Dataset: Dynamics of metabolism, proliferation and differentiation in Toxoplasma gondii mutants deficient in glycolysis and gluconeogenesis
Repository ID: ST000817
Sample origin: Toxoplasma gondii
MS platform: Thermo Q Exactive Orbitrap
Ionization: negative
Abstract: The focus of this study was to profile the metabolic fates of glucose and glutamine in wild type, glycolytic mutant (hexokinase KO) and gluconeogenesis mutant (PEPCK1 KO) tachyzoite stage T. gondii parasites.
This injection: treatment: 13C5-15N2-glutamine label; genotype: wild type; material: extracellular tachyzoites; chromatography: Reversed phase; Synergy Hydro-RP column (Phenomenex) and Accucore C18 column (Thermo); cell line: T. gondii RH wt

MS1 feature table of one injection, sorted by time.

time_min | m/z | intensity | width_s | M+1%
1.43 | 444.882 | 1.1e5 | 1 | -
1.43 | 531.028 | 3.0e5 | 2 | -
1.43 | 423.060 | 2.9e5 | 2 | -
1.43 | 507.025 | 2.7e5 | 2 | -
1.43 | 246.936 | 2.4e5 | 2 | -
1.43 | 752.976 | 2.4e5 | 2 | -
1.43 | 790.945 | 2.1e5 | 2 | -
1.43 | 826.820 | 1.8e5 | 2 | -
1.43 | 904.929 | 1.6e5 | 2 | -
1.43 | 524.851 | 1.6e5 | 2 | -
1.43 | 774.809 | 1.5e5 | 2 | -
1.43 | 559.035 | 1.4e5 | 2 | -
1.43 | 336.030 | 1.3e5 | 2 | -
1.44 | 395.054 | 3.7e5 | 2 | -
1.44 | 439.038 | 3.6e5 | 2 | -
1.44 | 614.993 | 3.4e5 | 2 | -
1.44 | 796.963 | 3.1e5 | 2 | -
1.44 | 764.849 | 2.7e5 | 2 | -
1.44 | 575.012 | 2.4e5 | 2 | -
1.44 | 667.004 | 2.2e5 | 2 | -
1.44 | 820.963 | 2.2e5 | 2 | -
1.44 | 482.870 | 2.2e5 | 3 | -
1.44 | 513.042 | 2.1e5 | 2 | -
1.44 | 326.905 | 2.1e5 | 2 | -
1.44 | 660.826 | 2.0e5 | 1 | -
1.44 | 744.952 | 2.0e5 | 2 | -
1.44 | 888.952 | 1.8e5 | 2 | -
1.44 | 680.884 | 1.7e5 | 1 | -
1.44 | 290.037 | 1.6e5 | 2 | -
1.44 | 848.814 | 1.5e5 | 1 | -
1.44 | 621.008 | 1.3e5 | 2 | -
1.44 | 611.153 | 1.3e5 | 1 | -
1.44 | 314.924 | 1.2e5 | 1 | -
1.44 | 728.976 | 3.5e5 | 2 | -
1.44 | 598.855 | 3.3e5 | 2 | -
1.44 | 682.980 | 3.1e5 | 2 | -
1.44 | 599.016 | 3.0e5 | 2 | -
1.44 | 836.939 | 3.0e5 | 2 | -
1.44 | 628.057 | 2.9e5 | 3 | -
1.44 | 826.985 | 2.9e5 | 1 | -
1.44 | 702.879 | 2.7e5 | 1 | -
1.44 | 910.949 | 2.6e5 | 2 | -
1.44 | 780.826 | 2.4e5 | 2 | -
1.44 | 750.967 | 2.2e5 | 2 | -
1.44 | 565.049 | 2.2e5 | 3 | -
1.44 | 695.118 | 1.9e5 | 1 | -
1.44 | 818.955 | 1.8e5 | 1 | -
1.44 | 832.837 | 1.7e5 | 1 | -
1.44 | 858.933 | 1.6e5 | 2 | -
1.44 | 831.090 | 1.6e5 | 2 | -
1.44 | 261.038 | 1.3e5 | 2 | -
1.44 | 734.992 | 1.3e5 | 1 | -
1.44 | 899.076 | 1.2e5 | 1 | -
1.44 | 696.044 | 1.2e5 | 1 | -
1.45 | 848.978 | 2.8e5 | 2 | -
1.45 | 724.873 | 2.3e5 | 1 | -
1.45 | 501.174 | 1.9e5 | 2 | -
1.45 | 734.831 | 1.8e5 | 1 | -
1.45 | 978.936 | 1.7e5 | 1 | -
1.45 | 634.822 | 1.6e5 | 1 | -
1.45 | 679.141 | 1.5e5 | 2 | -
1.45 | 604.873 | 3.5e5 | 1 | -
1.45 | 556.875 | 3.5e5 | 2 | -
1.45 | 837.110 | 3.3e5 | 1 | -
1.45 | 666.843 | 2.1e5 | 2 | -
1.45 | 327.010 | 1.7e5 | 2 | -
1.45 | 569.160 | 1.6e5 | 1 | -
1.45 | 426.012 | 1.3e5 | 2 | -
1.46 | 390.902 | 3.6e5 | 1 | -
1.46 | 333.059 | 3.6e5 | 3 | -
1.46 | 628.972 | 3.2e5 | 2 | -
1.46 | 512.879 | 3.2e5 | 1 | -
1.46 | 696.959 | 3.1e5 | 1 | -
1.46 | 424.023 | 3.0e5 | 2 | -
1.46 | 634.151 | 2.7e5 | 5 | -
1.46 | 704.973 | 2.7e5 | 1 | -
1.46 | 764.947 | 2.7e5 | 2 | -
1.46 | 582.974 | 2.6e5 | 2 | -
1.46 | 289.033 | 2.5e5 | 3 | -
1.46 | 562.981 | 2.5e5 | 1 | -
1.46 | 680.981 | 2.4e5 | 1 | -
1.46 | 612.994 | 2.3e5 | 1 | -
1.46 | 708.828 | 2.1e5 | 1 | -
1.46 | 574.849 | 2.1e5 | 1 | -
1.46 | 368.036 | 2.0e5 | 2 | -
1.46 | 300.919 | 2.0e5 | 1 | -
1.46 | 718.948 | 2.0e5 | 1 | -
1.46 | 838.949 | 1.9e5 | 1 | -
1.46 | 328.986 | 1.9e5 | 2 | -
1.46 | 186.929 | 1.9e5 | 1 | -
1.46 | 334.041 | 1.8e5 | 2 | -
1.46 | 693.104 | 1.8e5 | 2 | -
1.46 | 232.932 | 1.8e5 | 2 | -
1.46 | 492.011 | 1.7e5 | 2 | -
1.46 | 490.885 | 1.6e5 | 1 | -
1.46 | 604.963 | 1.6e5 | 1 | -
1.46 | 234.912 | 3.6e5 | 3 | -
1.46 | 691.107 | 3.5e5 | 2 | -
1.46 | 492.997 | 3.5e5 | 2 | -
1.46 | 370.886 | 3.4e5 | 2 | -
1.46 | 526.856 | 3.4e5 | 2 | -
1.46 | 636.985 | 3.3e5 | 2 | -
1.46 | 694.944 | 2.6e5 | 1 | -
1.46 | 380.873 | 2.5e5 | 2 | -
1.46 | 496.833 | 2.4e5 | 1 | -
1.46 | 570.838 | 2.4e5 | 1 | -
1.46 | 506.861 | 2.4e5 | 2 | -
1.46 | 357.041 | 2.4e5 | 2 | -
1.46 | 422.897 | 2.4e5 | 2 | -
1.46 | 438.874 | 2.3e5 | 2 | -
1.46 | 759.094 | 2.3e5 | 1 | -
1.46 | 562.824 | 2.2e5 | 1 | -
1.46 | 516.827 | 2.2e5 | 1 | -
1.46 | 493.026 | 2.1e5 | 1 | -
1.46 | 478.859 | 2.0e5 | 1 | -
1.46 | 516.984 | 1.8e5 | 2 | -
1.46 | 254.917 | 1.8e5 | 2 | -
1.46 | 207.999 | 1.7e5 | 2 | -
1.46 | 426.848 | 3.7e5 | 2 | -
1.46 | 357.020 | 3.6e5 | 4 | -
1.46 | 128.958 | 3.5e5 | 7 | -
1.46 | 626.957 | 3.5e5 | 2 | -
1.46 | 502.850 | 3.4e5 | 2 | -
1.46 | 494.836 | 3.0e5 | 2 | -
1.46 | 560.809 | 2.9e5 | 1 | -
1.46 | 410.871 | 2.7e5 | 1 | 64
1.46 | 254.906 | 2.6e5 | 3 | -
1.46 | 636.828 | 2.5e5 | 1 | -
1.46 | 650.961 | 2.4e5 | 2 | -
1.47 | 360.858 | 3.3e5 | 2 | -
1.47 | 300.884 | 3.0e5 | 5 | -
1.47 | 550.780 | 2.5e5 | 3 | -
1.47 | 558.813 | 2.5e5 | 1 | -
1.47 | 292.871 | 2.5e5 | 3 | -
1.47 | 625.116 | 2.4e5 | 2 | -
1.47 | 299.051 | 2.2e5 | 7 | -
1.47 | 683.075 | 2.1e5 | 4 | -
1.47 | 233.060 | 2.1e5 | 2 | -
1.47 | 466.990 | 2.1e5 | 1 | -
1.47 | 428.845 | 1.9e5 | 1 | -
1.47 | 534.977 | 1.7e5 | 2 | -
1.47 | 212.020 | 3.7e5 | 9 | -
1.47 | 616.928 | 3.4e5 | 5 | -
1.47 | 614.930 | 3.4e5 | 5 | -
1.47 | 264.927 | 3.2e5 | 2 | -
1.47 | 172.829 | 3.0e5 | 3 | -
1.47 | 684.915 | 2.9e5 | 2 | -
1.47 | 506.955 | 2.7e5 | 4 | -
1.47 | 482.997 | 2.6e5 | 3 | -
1.47 | 382.849 | 2.6e5 | 4 | -
1.47 | 348.832 | 2.5e5 | 2 | -
1.47 | 246.895 | 2.4e5 | 2 | -
1.47 | 448.839 | 2.4e5 | 3 | -
1.47 | 413.994 | 2.4e5 | 2 | -
1.47 | 682.918 | 2.3e5 | 2 | -
1.47 | 414.980 | 2.0e5 | 1 | -
1.47 | 402.839 | 2.0e5 | 2 | -
1.47 | 482.967 | 1.9e5 | 2 | -
1.47 | 412.869 | 1.9e5 | 2 | -
1.47 | 266.053 | 1.3e5 | 2 | -
1.48 | 222.886 | 3.3e5 | 3 | -
1.48 | 332.855 | 3.2e5 | 2 | -
1.48 | 540.752 | 3.0e5 | 3 | -
1.48 | 136.931 | 2.6e5 | 2 | -
1.48 | 341.043 | 2.5e5 | 3 | -
1.48 | 468.988 | 2.4e5 | 2 | -
1.48 | 484.790 | 2.4e5 | 3 | -
1.48 | 252.901 | 2.0e5 | 1 | -
1.48 | 672.890 | 1.8e5 | 3 | -
1.48 | 380.852 | 2.5e5 | 4 | -
1.48 | 350.829 | 2.5e5 | 3 | -
1.48 | 280.874 | 2.1e5 | 1 | -
1.48 | 224.883 | 2.0e5 | 2 | -
1.48 | 548.783 | 2.0e5 | 2 | -
1.48 | 358.007 | 1.8e5 | 3 | -
1.49 | 304.853 | 2.6e5 | 3 | -
1.49 | 418.817 | 2.3e5 | 1 | -
1.49 | 360.816 | 1.9e5 | 1 | -
1.49 | 608.896 | 2.6e5 | 2 | -
1.49 | 340.800 | 2.3e5 | 3 | -
1.49 | 674.886 | 2.3e5 | 3 | -
1.49 | 590.883 | 2.2e5 | 1 | -
1.49 | 498.767 | 2.2e5 | 3 | -
1.49 | 370.844 | 2.2e5 | 2 | -
1.50 | 282.824 | 3.6e5 | 5 | -
1.50 | 480.796 | 3.4e5 | 4 | -
1.50 | 416.802 | 3.1e5 | 4 | -
1.50 | 393.936 | 3.1e5 | 7 | -
1.50 | 410.742 | 2.9e5 | 7 | -
1.50 | 474.760 | 2.9e5 | 3 | -
1.50 | 354.760 | 2.9e5 | 6 | -
1.50 | 530.722 | 2.8e5 | 2 | -
1.50 | 550.937 | 2.4e5 | 3 | -
1.50 | 264.867 | 2.3e5 | 2 | -
1.50 | 532.719 | 2.0e5 | 2 | -
1.50 | 211.078 | 1.8e5 | 2 | -
1.50 | 520.694 | 1.8e5 | 2 | -
1.50 | 161.993 | 3.4e5 | 7 | -
1.50 | 464.732 | 3.2e5 | 4 | -
1.50 | 418.753 | 3.1e5 | 2 | -
1.50 | 604.902 | 3.0e5 | 7 | -
1.50 | 350.786 | 3.0e5 | 3 | -
1.50 | 470.767 | 2.9e5 | 4 | -
1.50 | 470.677 | 2.8e5 | 5 | -
1.50 | 306.830 | 2.6e5 | 3 | -
1.50 | 512.662 | 2.5e5 | 2 | -
1.50 | 362.812 | 2.1e5 | 2 | -
1.50 | 680.831 | 2.0e5 | 2 | -
1.50 | 741.033 | 1.9e5 | 3 | -
1.50 | 652.831 | 1.9e5 | 2 | -
1.50 | 388.713 | 1.8e5 | 2 | -
1.50 | 662.861 | 1.7e5 | 2 | -
1.50 | 350.766 | 3.1e5 | 4 | -
1.50 | 402.779 | 3.0e5 | 6 | -
1.50 | 438.811 | 2.5e5 | 4 | -
1.50 | 480.706 | 2.5e5 | 2 | -
1.50 | 232.897 | 2.2e5 | 5 | -
1.50 | 460.738 | 2.0e5 | 2 | -
1.50 | 432.776 | 1.8e5 | 3 | -
1.51 | 403.965 | 3.4e5 | 6 | -
1.51 | 420.750 | 3.3e5 | 4 | -
1.51 | 358.843 | 3.1e5 | 3 | -
1.51 | 600.818 | 3.0e5 | 2 | -
1.51 | 433.186 | 3.0e5 | 5 | -
1.51 | 428.782 | 2.8e5 | 4 | -
1.51 | 440.808 | 2.6e5 | 3 | -
1.51 | 666.854 | 2.6e5 | 2 | -
1.51 | 461.924 | 2.4e5 | 3 | -
1.51 | 422.748 | 2.2e5 | 3 | -
1.51 | 556.726 | 1.7e5 | 3 | -
1.51 | 654.829 | 3.5e5 | 6 | -
1.51 | 841.215 | 3.4e5 | 2 | -
1.51 | 104.034 | 3.3e5 | 2 | -
1.51 | 423.997 | 2.9e5 | 7 | -
1.51 | 244.877 | 2.8e5 | 4 | -
1.51 | 312.028 | 2.8e5 | 5 | -
1.51 | 562.917 | 2.7e5 | 4 | -
1.51 | 714.784 | 2.5e5 | 2 | -
1.51 | 246.874 | 2.4e5 | 4 | -
1.51 | 366.038 | 2.4e5 | 3 | -
1.51 | 398.741 | 2.2e5 | 2 | -
1.51 | 620.875 | 2.0e5 | 3 | -
1.52 | 236.846 | 3.4e5 | 4 | -
1.52 | 564.914 | 3.4e5 | 4 | -
1.52 | 370.823 | 3.2e5 | 5 | -
1.52 | 614.092 | 3.2e5 | 7 | -
1.52 | 381.009 | 2.8e5 | 6 | -
1.52 | 446.671 | 2.7e5 | 12 | -
1.52 | 451.895 | 2.5e5 | 7 | -
1.52 | 458.651 | 2.4e5 | 7 | -
1.52 | 383.907 | 2.2e5 | 6 | -
1.52 | 511.851 | 1.8e5 | 2 | -
1.52 | 131.081 | 3.6e5 | 12 | -
1.52 | 415.905 | 3.5e5 | 6 | -
1.52 | 395.933 | 3.4e5 | 5 | -
1.52 | 226.816 | 3.1e5 | 7 | -
1.52 | 219.056 | 2.9e5 | 6 | -
1.52 | 446.120 | 2.9e5 | 1 | -
1.52 | 360.794 | 2.9e5 | 5 | -
1.52 | 498.924 | 2.8e5 | 4 | -
1.52 | 478.709 | 2.7e5 | 4 | -
1.52 | 622.873 | 2.7e5 | 5 | -
1.52 | 412.719 | 2.5e5 | 5 | -
1.52 | 441.866 | 2.4e5 | 9 | -
1.52 | 226.005 | 2.4e5 | 3 | -
1.52 | 794.662 | 2.3e5 | 2 | -
1.52 | 670.802 | 2.2e5 | 5 | -
1.52 | 614.841 | 2.2e5 | 5 | -
1.53 | 288.769 | 3.6e5 | 7 | -
1.53 | 468.680 | 3.5e5 | 5 | -
1.53 | 612.844 | 3.3e5 | 4 | -
1.53 | 460.648 | 3.3e5 | 8 | -
1.53 | 280.016 | 3.1e5 | 7 | -
1.53 | 283.964 | 3.1e5 | 3 | -
1.53 | 225.061 | 2.9e5 | 5 | -
1.53 | 410.721 | 2.9e5 | 5 | -
1.53 | 703.944 | 2.6e5 | 5 | -
1.53 | 372.977 | 2.5e5 | 5 | -
1.53 | 402.689 | 2.8e5 | 6 | -
1.53 | 610.847 | 2.8e5 | 3 | -
1.53 | 463.835 | 2.8e5 | 6 | -
1.53 | 664.858 | 2.7e5 | 4 | -
1.53 | 617.084 | 2.4e5 | 3 | -
1.53 | 490.891 | 2.2e5 | 5 | -
1.53 | 340.783 | 2.1e5 | 4 | -
1.54 | 689.020 | 3.5e5 | 5 | -
1.54 | 473.923 | 2.5e5 | 4 | -
1.54 | 424.120 | 2.2e5 | 3 | -
1.54 | 804.938 | 2.1e5 | 3 | -
1.54 | 179.055 | 3.6e5 | 7 | -
1.54 | 760.717 | 3.6e5 | 8 | -
1.54 | 656.825 | 3.4e5 | 6 | -
1.54 | 417.902 | 3.4e5 | 5 | -
1.54 | 718.732 | 3.4e5 | 9 | -
1.54 | 376.168 | 3.4e5 | 4 | -
1.54 | 578.563 | 3.4e5 | 6 | -
1.54 | 687.022 | 3.4e5 | 8 | -
1.54 | 359.944 | 3.2e5 | 6 | -
1.54 | 467.829 | 3.1e5 | 6 | -
1.54 | 516.610 | 2.8e5 | 6 | -
1.54 | 520.604 | 2.8e5 | 6 | -
1.54 | 469.929 | 2.7e5 | 6 | -
1.54 | 392.751 | 2.6e5 | 6 | -
1.54 | 341.923 | 2.5e5 | 4 | -
1.54 | 119.034 | 2.1e5 | 2 | -
1.54 | 741.033 | 1.1e5 | 2 | -
1.54 | 329.943 | 3.5e5 | 4 | -
1.54 | 528.057 | 3.3e5 | 5 | -
1.54 | 472.110 | 3.1e5 | 10 | -
1.54 | 548.851 | 3.1e5 | 5 | -
1.54 | 352.783 | 3.0e5 | 16 | -
1.54 | 293.953 | 2.9e5 | 11 | -
1.54 | 586.030 | 2.9e5 | 7 | -
1.54 | 786.966 | 2.4e5 | 4 | -
1.54 | 806.934 | 2.4e5 | 2 | -
1.54 | 473.864 | 2.1e5 | 2 | -
1.54 | 407.062 | 2.1e5 | 3 | -
1.54 | 486.990 | 1.9e5 | 3 | -
1.55 | 342.734 | 3.6e5 | 8 | -
1.55 | 667.955 | 3.3e5 | 7 | -
1.55 | 501.822 | 3.1e5 | 8 | -
1.55 | 503.819 | 3.1e5 | 8 | -
1.55 | 675.043 | 3.0e5 | 8 | -
1.55 | 706.753 | 2.8e5 | 6 | -
1.55 | 530.054 | 2.5e5 | 3 | -
1.55 | 236.994 | 2.3e5 | 5 | -
1.55 | 652.832 | 2.2e5 | 2 | -
1.55 | 541.762 | 2.0e5 | 4 | -
1.55 | 384.955 | 2.0e5 | 3 | -
1.55 | 208.011 | 1.8e5 | 2 | -
1.55 | 590.835 | 3.5e5 | 6 | -
1.55 | 205.001 | 3.5e5 | 11 | -
1.55 | 532.876 | 3.4e5 | 7 | -
1.55 | 351.912 | 3.4e5 | 10 | -
1.55 | 502.871 | 3.4e5 | 3 | -
1.55 | 421.850 | 3.2e5 | 6 | -
1.55 | 746.979 | 3.2e5 | 7 | -
1.55 | 178.006 | 3.2e5 | 6 | -
1.55 | 664.768 | 3.1e5 | 3 | -
1.55 | 733.002 | 3.1e5 | 3 | -
1.55 | 481.806 | 3.1e5 | 5 | -
1.55 | 560.592 | 3.0e5 | 7 | -
1.55 | 722.726 | 2.8e5 | 6 | -
1.55 | 475.861 | 2.8e5 | 5 | -
1.55 | 373.163 | 2.4e5 | 2 | -
1.55 | 203.028 | 2.3e5 | 2 | -
1.55 | 623.973 | 2.3e5 | 4 | -
1.55 | 343.920 | 2.3e5 | 8 | -
1.55 | 996.545 | 1.8e5 | 2 | -
1.56 | 471.927 | 3.6e5 | 6 | -
1.56 | 197.970 | 3.2e5 | 10 | -
1.56 | 645.986 | 3.1e5 | 10 | -
1.56 | 665.957 | 2.9e5 | 3 | -
1.56 | 588.886 | 2.8e5 | 3 | -
1.56 | 558.594 | 2.8e5 | 2 | -
1.56 | 683.929 | 2.7e5 | 2 | -
1.56 | 445.860 | 2.7e5 | 9 | -
1.56 | 848.919 | 2.4e5 | 5 | -
1.56 | 521.793 | 2.3e5 | 4 | -
1.56 | 459.838 | 2.2e5 | 2 | -
1.56 | 211.011 | 2.0e5 | 3 | -
1.56 | 584.844 | 3.6e5 | 7 | -
1.56 | 209.028 | 3.5e5 | 8 | -
1.56 | 442.677 | 3.5e5 | 6 | -
1.56 | 523.791 | 3.2e5 | 5 | -
1.56 | 428.128 | 3.2e5 | 5 | -
1.56 | 283.105 | 3.2e5 | 3 | -
1.56 | 530.070 | 3.2e5 | 6 | -
1.56 | 790.960 | 3.1e5 | 6 | -
1.56 | 344.731 | 3.0e5 | 7 | -
1.56 | 447.166 | 2.9e5 | 4 | -
1.56 | 562.589 | 2.9e5 | 6 | -
1.56 | 518.607 | 2.8e5 | 10 | -
1.56 | 643.988 | 2.8e5 | 7 | -
1.56 | 330.754 | 2.8e5 | 7 | -
1.56 | 271.984 | 2.3e5 | 3 | -
1.56 | 479.809 | 1.9e5 | 5 | -
1.57 | 155.065 | 3.6e5 | 9 | -
1.57 | 267.066 | 3.6e5 | 4 | -
1.57 | 504.630 | 3.3e5 | 6 | -
1.57 | 702.758 | 3.3e5 | 7 | -
1.57 | 681.078 | 3.2e5 | 11 | -
1.57 | 494.079 | 3.1e5 | 13 | -
1.57 | 964.837 | 2.3e5 | 4 | -
1.57 | 658.777 | 1.8e5 | 2 | -
1.57 | 720.730 | 3.5e5 | 10 | -
1.57 | 576.566 | 3.5e5 | 10 | -
1.57 | 385.905 | 3.2e5 | 6 | -
1.57 | 574.569 | 3.0e5 | 6 | -
1.57 | 600.818 | 2.9e5 | 5 | -
1.57 | 136.917 | 2.8e5 | 3 | -
1.57 | 362.051 | 2.7e5 | 5 | -
1.57 | 358.007 | 2.5e5 | 3 | -
1.57 | 846.921 | 2.4e5 | 4 | -
1.57 | 642.803 | 2.0e5 | 3 | -
1.58 | 166.017 | 3.4e5 | 3 | -
1.58 | 500.636 | 3.1e5 | 6 | -
1.58 | 590.883 | 3.1e5 | 12 | -
1.58 | 119.946 | 2.9e5 | 10 | -
1.58 | 409.918 | 2.8e5 | 11 | -
